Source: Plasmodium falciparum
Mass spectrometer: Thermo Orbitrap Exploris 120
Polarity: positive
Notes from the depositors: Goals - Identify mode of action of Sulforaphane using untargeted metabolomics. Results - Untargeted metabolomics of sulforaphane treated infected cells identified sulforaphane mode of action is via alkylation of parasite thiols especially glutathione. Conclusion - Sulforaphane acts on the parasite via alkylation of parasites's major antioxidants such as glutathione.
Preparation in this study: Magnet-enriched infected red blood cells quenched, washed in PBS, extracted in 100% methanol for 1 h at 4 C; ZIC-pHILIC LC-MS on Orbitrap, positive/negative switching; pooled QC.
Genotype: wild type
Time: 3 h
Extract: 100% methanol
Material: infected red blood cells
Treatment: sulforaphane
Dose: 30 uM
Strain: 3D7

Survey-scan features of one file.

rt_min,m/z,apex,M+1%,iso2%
2.54,646.744,1.6e6,-,-
2.54,695.773,1.4e6,-,-
2.54,758.615,1.3e6,-,-
2.54,81.507,9.8e5,-,-
2.56,660.508,1.8e6,-,-
2.56,719.578,1.8e6,-,-
2.56,747.219,1.7e6,-,-
2.56,695.884,1.6e6,-,-
2.56,650.112,1.4e6,-,-
2.56,631.956,1.2e6,-,-
2.56,763.479,9.6e5,-,-
2.57,702.543,2.4e6,-,-
2.57,646.631,2.3e6,-,-
2.57,734.461,2.2e6,-,-
2.57,742.574,2.1e6,-,-
2.57,631.900,1.9e6,-,-
2.57,644.500,1.8e6,-,-
2.57,672.425,1.8e6,-,-
2.57,667.823,1.7e6,-,-
2.57,689.536,1.6e6,-,-
2.57,715.851,1.6e6,-,-
2.57,681.097,1.5e6,-,-
2.57,691.936,1.4e6,-,-
2.57,687.576,1.4e6,-,-
2.57,758.524,1.4e6,-,-
2.57,689.134,1.3e6,-,-
2.57,627.397,8.1e5,-,-
2.59,651.412,2.5e6,-,-
2.59,705.445,2.4e6,-,-
2.59,627.698,2.4e6,-,-
2.59,676.205,2.2e6,-,-
2.59,739.687,2.1e6,-,-
2.59,614.490,2.1e6,-,-
2.59,636.959,2.1e6,-,-
2.59,758.100,1.8e6,-,-
2.59,668.514,1.6e6,-,-
2.59,901.561,1.6e6,-,-
2.59,818.761,1.5e6,-,-
2.59,730.015,1.4e6,-,-
2.59,813.509,1.4e6,-,-
2.59,616.300,1.2e6,-,-
2.60,744.356,2.5e6,-,-
2.60,658.917,2.4e6,-,-
2.60,715.229,2.3e6,-,-
2.60,641.629,2.3e6,-,-
2.60,739.465,2.3e6,-,-
2.60,651.189,2.2e6,110,-
2.60,640.222,2.2e6,-,-
2.60,697.940,2.0e6,-,-
2.60,714.783,2.0e6,-,-
2.60,689.736,1.9e6,-,-
2.60,724.900,1.9e6,-,-
2.60,785.742,1.7e6,-,-
2.60,636.221,1.6e6,-,-
2.60,807.505,1.6e6,-,-
2.60,736.213,1.3e6,-,-
2.60,823.605,1.1e6,-,-
2.60,651.078,1.0e6,-,-
2.62,684.731,2.6e6,-,-
2.62,623.395,2.5e6,-,-
2.62,796.497,2.5e6,-,-
2.62,665.865,2.3e6,-,-
2.62,719.786,2.3e6,-,-
2.62,706.845,2.2e6,-,-
2.62,668.605,2.0e6,-,-
2.62,813.258,2.0e6,-,-
2.62,774.485,1.9e6,-,-
2.62,641.406,1.9e6,126,-
2.62,702.943,1.8e6,-,-
2.62,648.593,1.8e6,-,-
2.62,792.554,1.8e6,-,-
2.62,664.511,1.8e6,-,-
2.62,774.736,1.8e6,-,-
2.62,636.586,1.7e6,-,-
2.62,796.748,1.3e6,-,-
2.62,802.126,1.3e6,-,-
2.63,652.413,2.7e6,-,-
2.63,641.517,2.3e6,-,-
2.63,675.648,2.2e6,-,-
2.63,612.389,1.7e6,-,-
2.63,707.045,1.6e6,-,-
2.63,623.094,1.6e6,-,-
2.63,813.133,1.5e6,-,-
2.63,741.590,1.5e6,-,-
2.63,711.548,1.4e6,-,-
2.65,700.107,2.7e6,128,-
2.65,706.945,2.6e6,-,-
2.65,670.757,2.5e6,-,-
2.65,720.009,2.4e6,-,-
2.65,702.743,2.4e6,-,-
2.65,631.733,2.1e6,-,-
2.65,660.326,2.0e6,-,-
2.65,734.685,2.0e6,-,-
2.65,652.321,1.9e6,-,-
2.65,741.465,1.7e6,-,-
2.65,758.225,1.6e6,-,-
2.65,614.389,1.5e6,-,-
2.65,807.880,1.5e6,-,-
2.66,729.681,2.6e6,-,-
2.66,710.336,2.6e6,-,-
2.66,628.216,2.5e6,-,-
2.66,744.468,2.2e6,-,-
2.66,671.425,2.1e6,-,-
2.66,656.324,2.1e6,-,-
2.66,749.135,2.1e6,-,-
2.66,614.590,2.0e6,-,-
2.66,636.848,1.9e6,-,-
2.66,759.033,1.9e6,-,-
2.66,618.792,1.9e6,-,-
2.66,652.230,1.9e6,-,-
2.66,618.692,1.6e6,-,-
2.66,631.622,1.5e6,-,-
2.66,711.248,1.4e6,-,-
2.66,675.676,1.3e6,-,-
2.66,752.724,1.3e6,-,-
2.66,818.636,1.2e6,-,-
2.66,714.074,9.3e5,-,-
2.68,646.855,2.4e6,-,-
2.68,768.982,1.6e6,-,-
2.68,668.241,1.1e6,-,-
2.69,618.993,2.6e6,-,-
2.69,690.435,2.5e6,-,-
2.69,640.406,2.4e6,-,-
2.69,764.146,2.4e6,-,-
2.69,739.576,2.3e6,-,-
2.69,652.503,2.3e6,-,-
2.69,640.496,2.1e6,-,-
2.69,631.845,2.1e6,-,-
2.69,628.398,2.0e6,-,-
2.69,666.422,1.9e6,-,-
2.69,619.094,1.8e6,-,-
2.69,710.448,1.8e6,-,-
2.69,763.478,1.6e6,-,-
2.69,735.962,1.5e6,-,-
2.69,785.614,1.4e6,-,-
2.71,651.300,2.6e6,76,-
2.71,702.443,2.5e6,-,-
2.71,618.893,2.5e6,-,-
2.71,636.314,2.4e6,-,-
2.71,700.553,2.2e6,-,-
2.71,636.804,2.2e6,-,-
2.71,664.237,2.1e6,-,-
2.71,739.353,2.0e6,-,-
2.71,736.088,1.5e6,-,-
2.71,708.545,1.5e6,-,-
2.71,763.923,1.4e6,-,-
2.71,747.094,1.4e6,-,-
2.72,689.636,2.4e6,-,-
2.72,769.106,2.2e6,-,-
2.72,656.507,2.1e6,-,-
2.72,690.880,2.1e6,-,-
2.72,693.637,2.1e6,-,-
2.72,661.530,2.0e6,-,-
2.72,724.456,1.9e6,119,-
2.72,632.310,1.8e6,-,-
2.72,780.114,1.7e6,-,-
2.72,709.890,1.7e6,161,-
2.72,773.818,1.3e6,-,-
2.74,648.410,2.6e6,-,-
2.74,640.223,2.5e6,-,-
2.74,685.989,2.4e6,-,-
2.74,656.081,2.3e6,-,-
2.74,796.622,2.2e6,-,-
2.74,626.842,2.0e6,-,-
2.74,824.140,2.0e6,-,-
2.74,632.218,1.7e6,-,-
2.74,824.516,1.6e6,-,-
2.74,720.253,1.3e6,-,-
2.74,676.245,1.2e6,-,-
2.75,698.139,2.6e6,-,-
2.75,672.126,2.4e6,-,-
2.75,649.410,2.3e6,-,-
2.75,704.998,2.1e6,132,-
2.75,645.710,1.9e6,-,-
2.75,702.342,1.7e6,-,-
2.75,724.657,1.6e6,-,-
2.75,648.137,1.6e6,-,-
2.75,720.152,1.5e6,-,-
2.75,684.249,1.3e6,-,-
2.75,628.580,1.3e6,-,-
2.75,644.134,1.1e6,-,-
2.77,627.898,2.5e6,-,-
2.77,648.501,2.5e6,-,-
2.77,636.736,2.5e6,-,-
2.77,695.661,2.0e6,-,-
2.77,624.305,2.0e6,-,-
2.77,708.447,1.9e6,-,-
2.77,729.458,1.5e6,-,-
2.77,692.061,1.4e6,-,-
2.77,692.524,1.0e6,-,-
2.78,689.134,2.0e6,-,-
2.78,660.973,1.9e6,-,-
2.78,807.630,1.8e6,-,-
2.78,652.596,1.7e6,-,-
2.78,730.461,1.6e6,-,-
2.78,664.602,1.5e6,-,-
2.78,802.253,1.2e6,-,-
2.78,840.776,1.2e6,-,-
2.78,700.776,1.2e6,-,-
2.80,664.329,2.6e6,-,-
2.80,752.597,2.6e6,-,-
2.80,651.523,2.5e6,-,-
2.80,769.232,2.3e6,-,-
2.80,798.601,2.3e6,-,-
2.80,729.568,2.3e6,-,-
2.80,667.723,2.1e6,-,-
2.80,791.120,2.1e6,-,-
2.80,749.248,2.1e6,-,-
2.80,779.988,2.1e6,-,-
2.80,759.253,2.0e6,-,-
2.80,668.513,1.8e6,-,-
2.80,807.755,1.7e6,-,-
2.80,684.631,1.5e6,-,-
2.80,705.557,1.3e6,-,-
2.80,702.844,1.3e6,-,-
2.80,743.578,1.1e6,-,-
2.80,705.526,1.1e6,-,-
2.81,668.331,1.9e6,-,-
2.81,752.724,1.7e6,-,-
2.81,759.033,1.1e6,-,-
2.83,671.523,2.6e6,-,-
2.83,654.515,2.5e6,-,-
2.83,698.039,2.2e6,68,-
2.83,640.588,2.0e6,-,-
2.83,684.731,1.9e6,135,-
2.83,684.341,1.8e6,-,-
2.83,656.232,1.7e6,-,-
2.83,846.152,1.4e6,-,-
2.83,636.959,1.4e6,-,-
2.83,752.524,9.7e5,-,-
2.83,780.364,8.8e5,-,-
2.84,644.316,2.6e6,-,-
2.84,734.796,2.6e6,-,-
2.84,620.393,2.3e6,-,-
2.84,729.904,1.9e6,-,-
2.84,711.347,1.9e6,-,-
2.84,695.773,1.8e6,-,-
2.84,646.297,1.7e6,-,-
2.84,631.845,1.7e6,-,-
2.84,90.067,1.4e6,-,-
2.84,802.127,1.3e6,-,-
2.84,693.537,1.3e6,-,-
2.84,794.607,1.2e6,-,-
2.84,81.507,8.3e5,-,-
2.86,623.496,2.6e6,-,-
2.86,731.579,2.0e6,-,-
2.86,702.563,1.9e6,-,-
2.86,749.361,1.4e6,-,-
2.86,757.975,9.3e5,-,-
2.87,631.900,2.6e6,-,-
2.87,680.930,2.2e6,-,-
2.87,761.542,1.9e6,-,-
2.87,719.451,1.2e6,-,-
2.87,785.741,1.2e6,-,-
2.87,632.069,1.1e6,-,-
2.87,754.363,1.1e6,-,-
2.87,758.616,8.3e5,-,-
2.89,664.511,1.8e6,-,-
2.89,681.209,1.3e6,-,-
2.89,758.524,1.3e6,-,-
2.89,823.605,8.4e5,-,-
2.91,716.558,1.6e6,-,-
2.91,678.507,1.1e6,-,-
2.91,778.712,9.1e5,-,-
2.91,636.586,8.0e5,-,-
2.94,768.589,2.2e6,35,-
2.94,651.301,1.9e6,-,-
2.94,675.925,1.7e6,-,-
2.94,644.590,1.2e6,-,-
2.95,666.422,1.8e6,-,-
2.95,641.206,1.3e6,-,-
2.95,739.576,1.0e6,-,-
2.95,687.576,8.2e5,-,-
2.95,730.015,7.0e5,-,-
2.95,524.298,7.0e5,-,-
2.97,203.086,1.8e6,-,-
2.97,619.093,1.1e6,-,-
2.97,308.280,1.0e6,-,-
2.97,636.736,9.4e5,-,-
2.98,680.328,1.4e6,-,-
2.98,664.328,1.4e6,-,-
2.98,646.855,1.3e6,-,-
2.98,663.420,1.3e6,-,-
2.98,760.656,1.1e6,-,-
2.98,658.541,6.9e5,-,-
2.98,795.610,5.4e5,-,-
3.00,78.176,2.3e6,-,-
3.00,760.526,1.8e6,61,-
3.00,681.097,1.6e6,-,-
3.00,763.923,1.3e6,-,-
3.01,670.757,1.0e6,-,-
3.01,749.471,8.9e5,-,-
3.01,760.669,8.6e5,-,-
3.01,761.517,7.8e5,-,-
3.03,689.135,1.4e6,104,-
3.03,632.309,1.3e6,-,-
3.03,652.230,1.3e6,-,-
3.03,661.559,5.9e5,-,-
3.04,764.599,2.5e6,-,-
3.04,667.723,2.3e6,-,-
3.04,760.643,2.2e6,42,-
3.04,640.314,1.4e6,-,-
3.04,685.234,1.1e6,-,-
3.04,676.206,1.1e6,-,-
3.04,628.580,9.3e5,-,-
3.04,698.340,9.3e5,-,-
3.06,690.563,1.4e6,-,-
3.06,704.998,1.3e6,-,-
3.06,730.594,1.3e6,-,-
3.07,636.677,9.3e5,-,-
3.07,697.939,7.2e5,-,-
3.09,676.547,2.2e6,-,-
3.09,658.818,1.3e6,-,-
3.09,729.527,6.9e5,-,-
3.09,494.361,6.5e5,-,-
3.10,636.312,1.4e6,-,-
3.10,618.792,8.7e5,-,-
3.10,632.675,8.2e5,-,-
3.10,686.572,6.4e5,-,-
3.12,729.591,2.6e6,-,-
3.12,522.356,1.8e6,-,-
3.12,706.595,1.5e6,-,-
3.12,836.543,8.6e5,-,-
3.12,508.376,8.3e5,-,-
3.12,645.610,8.1e5,-,-
3.12,761.517,7.4e5,-,-
3.12,84.845,5.6e5,-,-
3.12,648.136,5.5e5,-,-
3.13,81.731,2.2e6,-,-
3.13,676.329,1.6e6,-,-
3.13,82.953,1.3e6,-,-
3.13,722.561,9.6e5,-,-
3.13,78.287,8.8e5,-,-
3.13,755.542,8.5e5,-,-
3.13,510.392,7.9e5,-,-
3.13,702.844,7.6e5,-,-
3.13,676.094,6.7e5,-,-
3.15,698.039,1.1e6,-,-
3.15,695.550,1.0e6,-,-
3.15,758.224,8.2e5,-,-
3.15,467.333,6.9e5,-,-
3.15,424.342,5.6e5,-,-
3.16,184.073,1.6e6,-,-
3.16,744.245,7.4e5,-,-
3.16,717.562,6.1e5,-,-
3.18,761.542,2.0e6,-,-
3.18,640.314,1.9e6,-,-
3.18,729.792,1.2e6,-,-
3.18,90.067,1.1e6,-,-
3.18,656.233,9.3e5,-,-
3.18,656.507,8.3e5,-,-
3.18,767.579,7.9e5,-,-
3.18,724.788,7.7e5,-,-
3.18,732.588,7.1e5,-,-
3.18,706.844,6.8e5,-,-
3.18,734.527,6.6e5,-,-
3.18,83.064,5.1e5,-,-
3.18,523.359,5.1e5,-,-
3.18,79.614,5.0e5,-,-
3.18,667.021,4.8e5,-,-
3.19,524.371,2.6e6,36,-
3.19,228.196,1.8e6,-,-
3.19,664.238,1.2e6,-,-
3.19,151.096,1.2e6,-,-
3.19,636.221,1.0e6,-,-
3.19,719.786,8.4e5,-,-
3.19,441.271,4.8e5,-,-
3.19,190.148,4.8e5,-,-
3.19,78.505,3.9e5,-,-
3.21,480.345,2.3e6,-,-
3.21,428.373,2.1e6,32,-
3.21,426.358,1.9e6,40,-
3.21,636.312,1.1e6,-,-
3.21,401.346,1.1e6,-,-
3.21,714.894,9.9e5,-,-
3.21,664.418,9.1e5,-,-
3.21,692.437,7.8e5,-,-
3.21,809.654,6.6e5,-,-
3.21,639.576,4.8e5,-,-
3.22,653.913,1.2e6,-,-
3.22,698.239,1.1e6,-,-
3.22,632.201,6.4e5,-,-
3.24,453.845,1.7e6,-,-
3.24,710.226,1.2e6,-,-
3.24,666.086,1.1e6,-,-
3.24,744.467,6.4e5,-,-
3.25,454.293,8.6e5,-,-
3.25,733.622,8.1e5,-,-
3.25,658.315,5.7e5,-,-
3.25,666.310,4.7e5,-,-
3.27,761.634,1.6e6,-,-
3.27,672.425,9.3e5,-,-
3.27,656.323,7.7e5,-,-
3.27,724.902,5.8e5,-,-
3.27,660.508,4.7e5,-,-
3.27,795.611,4.6e5,-,-
3.28,466.329,1.8e6,-,-
3.28,645.108,1.1e6,-,-
3.28,711.449,8.4e5,-,-
3.28,254.102,7.9e5,-,-
